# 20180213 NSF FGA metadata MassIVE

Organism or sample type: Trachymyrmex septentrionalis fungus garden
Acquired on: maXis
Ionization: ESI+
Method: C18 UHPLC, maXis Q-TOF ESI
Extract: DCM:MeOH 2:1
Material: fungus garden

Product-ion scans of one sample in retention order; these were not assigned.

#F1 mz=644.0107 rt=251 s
mz;INTENSITY
190.0955;240
229.8846;168
240.8871;166
249.9676;175
270.9632;148
320.9921;108
330.2162;150
336.1859;117
393.9691;134
396.9508;108
398.9715;155
405.9305;107
412.9941;175
439.1139;188
442.9824;134
455.9874;186
456.1751;114
499.9785;229
512.7140;139
518.0069;240
538.0092;173
540.7772;123
602.0245;999
603.0482;105
619.9274;166
619.9884;116
639.9404;121
640.1483;135

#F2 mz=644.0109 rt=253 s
mz;INTENSITY
171.9374;103
177.1108;102
187.0477;129
195.9668;191
196.9125;161
217.0219;118
227.8935;102
350.9527;90
352.9658;90
371.2328;128
373.9521;134
378.9861;100
379.7949;100
383.8450;139
393.9703;195
397.8613;90
433.9196;95
436.8789;100
456.6987;121
509.9585;109
518.0116;98
540.0151;102
582.0120;123
599.9544;102
602.0253;545
603.0196;128
619.9797;145
644.0064;999

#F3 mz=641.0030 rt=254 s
mz;INTENSITY
147.0355;118
165.9767;61
177.1111;66
201.0581;64
309.9869;61
337.1066;48
340.2470;43
373.9603;74
412.4520;64
422.8729;41
444.9675;45
455.9902;53
477.9747;57
482.9090;44
495.9362;81
518.0026;81
520.8392;44
539.9648;41
539.9928;80
557.9786;74
560.9304;65
581.9189;61
582.0056;77
594.2689;61
602.0200;999
603.0214;77
605.0126;56
640.9952;366

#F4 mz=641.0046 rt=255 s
mz;INTENSITY
120.0788;64
295.2102;42
297.9320;41
337.1348;50
347.0869;61
363.9088;42
374.0079;48
404.0741;48
484.2006;58
484.9313;65
488.6998;48
508.8267;42
517.9972;86
540.0064;61
541.0081;44
542.0002;44
576.2914;49
582.0148;104
599.9348;67
601.9142;52
602.0195;999
603.0248;49
604.0304;40
606.8145;41
614.9066;47
619.8766;54
623.0261;54
641.0065;167

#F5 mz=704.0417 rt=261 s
mz;INTENSITY
127.9821;95
234.0507;57
350.8995;90
373.1848;141
381.9929;113
384.0323;88
454.9594;113
471.2170;93
518.0094;128
538.8672;88
541.8929;47
557.6600;73
562.9514;107
571.1434;68
591.6404;60
602.0272;310
606.0623;71
608.0182;101
622.0449;91
623.0434;87
624.7106;40
644.0110;999
645.0220;84
646.0190;41
685.9786;65
695.9421;69
697.4225;51
697.8655;53

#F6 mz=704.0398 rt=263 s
mz;INTENSITY
160.9041;108
171.0031;136
185.9987;104
236.9211;136
272.9959;151
311.8631;130
314.7227;140
396.2368;121
398.2176;102
434.9567;127
446.7445;112
469.1469;86
472.2995;99
511.0437;69
527.7608;89
558.7244;54
569.0381;80
582.0108;134
589.1460;117
589.9982;84
602.0335;130
603.0341;97
616.8957;88
622.0250;106
644.0085;999
673.3323;60

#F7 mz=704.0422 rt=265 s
mz;INTENSITY
130.9558;128
186.0136;94
233.0382;105
273.1298;114
284.7900;105
324.0901;80
350.8817;119
352.4099;102
374.9765;63
375.1207;129
490.1556;83
498.2514;74
539.0273;117
543.0244;105
575.0950;77
579.2478;114
583.2198;86
596.6816;82
602.0115;183
602.0424;316
623.0632;68
644.0093;999
645.0325;120
648.2063;71
662.0711;65
664.9410;75
685.9705;128
697.9514;88

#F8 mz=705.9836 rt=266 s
mz;INTENSITY
118.9108;68
129.0735;157
243.1038;80
255.1684;152
269.0755;78
310.8003;57
414.9519;120
423.1673;103
437.0183;89
449.9359;108
492.8112;67
546.2391;66
567.0096;57
580.6841;103
582.0414;66
594.7452;80
602.0280;243
602.0655;89
610.9058;103
615.5659;73
622.0272;63
623.0182;73
644.0115;999
645.0177;149
646.0098;63
647.8098;67
670.1567;87
703.2062;93

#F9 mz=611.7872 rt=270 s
mz;INTENSITY
100.9873;145
102.0657;334
115.0720;124
133.0823;316
155.1011;134
160.1000;116
166.0876;329
177.1088;999
178.1150;147
188.9131;118
190.1200;187
194.9617;137
210.1114;207
218.1096;223
251.9200;184
287.1398;173
305.1498;139
310.1996;121
313.2150;165
431.2628;147
437.2288;228
480.2074;137
491.5192;121
547.9557;150
557.2352;116
570.3184;121
580.9202;123
592.3600;149

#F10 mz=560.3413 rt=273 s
mz;INTENSITY
120.0741;124
124.0783;173
131.0681;91
133.0841;999
134.0787;171
146.0937;267
155.0986;96
159.1115;100
166.0886;135
177.1091;586
196.0898;139
199.0952;86
222.1508;122
229.0484;84
257.0606;118
264.1340;109
283.1674;85
299.8111;129
305.1721;100
373.8624;92
393.2108;133
425.2224;111
438.2408;106
481.2527;103
499.1159;84
523.2745;108
527.2993;103
557.8029;84

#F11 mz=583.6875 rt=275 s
mz;INTENSITY
102.0625;536
115.0745;146
117.0903;236
124.0790;703
133.0845;999
144.0776;193
146.0962;156
160.1013;143
166.0851;196
177.1107;587
188.1025;217
190.1150;146
219.1214;126
225.0837;123
264.1463;118
316.1425;123
321.2161;126
336.6659;146
391.1889;156
394.2126;246
512.2983;164
525.3068;129
525.3347;131
541.0090;128
548.0585;141
558.0113;435
559.0528;173
582.0945;121

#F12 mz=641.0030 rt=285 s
mz;INTENSITY
112.9982;97
200.9928;88
246.9448;154
265.0057;98
304.9749;76
311.9530;77
341.0002;67
373.9643;97
388.7668;101
407.2860;77
456.0138;103
460.9979;86
514.1405;65
514.9607;69
518.0146;128
530.7315;89
538.0110;103
542.0890;80
548.2945;65
565.0822;68
581.9781;68
582.0187;90
582.0984;128
584.0330;68
594.9412;68
602.0222;999
603.0338;99
622.0353;78
